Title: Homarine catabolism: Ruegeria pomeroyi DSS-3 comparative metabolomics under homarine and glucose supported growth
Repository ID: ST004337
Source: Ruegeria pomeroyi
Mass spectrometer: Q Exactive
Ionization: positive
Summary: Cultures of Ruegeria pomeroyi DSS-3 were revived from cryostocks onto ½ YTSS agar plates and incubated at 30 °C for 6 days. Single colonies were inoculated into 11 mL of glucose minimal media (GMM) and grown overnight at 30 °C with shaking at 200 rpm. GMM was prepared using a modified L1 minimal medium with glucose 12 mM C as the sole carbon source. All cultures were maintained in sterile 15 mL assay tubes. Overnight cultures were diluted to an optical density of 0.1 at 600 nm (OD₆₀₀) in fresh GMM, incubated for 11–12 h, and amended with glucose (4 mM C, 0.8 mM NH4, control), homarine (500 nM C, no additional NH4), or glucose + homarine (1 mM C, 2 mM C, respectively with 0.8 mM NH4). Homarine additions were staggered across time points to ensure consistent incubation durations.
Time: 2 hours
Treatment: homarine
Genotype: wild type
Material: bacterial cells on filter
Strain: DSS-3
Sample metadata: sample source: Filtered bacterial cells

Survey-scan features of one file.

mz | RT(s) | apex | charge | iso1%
100.1126 | 1049 | 9.0e4 | - | -
121.9733 | 1051 | 2.0e4 | - | -
188.9417 | 1052 | 2.2e4 | - | -
158.0773 | 1056 | 2.8e4 | - | -
268.8934 | 1058 | 1.9e4 | - | -
441.9016 | 1059 | 1.6e4 | - | -
117.1138 | 1060 | 3.3e4 | - | -
108.0576 | 1062 | 1.8e4 | - | -
492.3237 | 1065 | 2.0e4 | - | -
125.0448 | 1066 | 1.9e4 | - | -
131.1181 | 1069 | 2.1e4 | - | -
188.1283 | 1069 | 1.7e4 | - | -
61.0485 | 1071 | 1.2e5 | - | -
95.0497 | 1071 | 4.4e4 | - | -
111.0687 | 1072 | 1.0e5 | - | -
156.0769 | 1072 | 4.4e4 | - | -
237.9875 | 1075 | 2.6e4 | - | -
93.0408 | 1080 | 2.1e4 | - | -
87.0923 | 1083 | 1.0e5 | - | -
87.0559 | 1083 | 5.2e4 | - | -
140.0819 | 1083 | 3.8e4 | - | -
125.0824 | 1083 | 3.6e4 | - | -
89.0352 | 1083 | 2.4e4 | - | -
128.0821 | 1083 | 2.2e4 | - | -
117.1026 | 1083 | 1.7e4 | - | -
154.0444 | 1084 | 2.0e4 | - | -
164.0070 | 1085 | 2.2e4 | - | -
67.0424 | 1085 | 1.7e4 | - | -
95.0496 | 1091 | 3.9e4 | - | -
400.8875 | 1094 | 2.9e4 | - | -
139.0755 | 1094 | 1.6e4 | - | -
123.0919 | 1096 | 3.3e4 | - | -
94.5465 | 1100 | 2.4e4 | - | -
84.0120 | 1100 | 1.6e4 | - | -
60.0674 | 1106 | 4.5e4 | - | -
96.0562 | 1107 | 2.9e4 | - | -
120.0559 | 1107 | 2.3e4 | - | -
260.9124 | 1107 | 1.7e4 | - | -
144.1384 | 1107 | 1.7e4 | - | -
176.1395 | 1108 | 5.9e4 | - | -
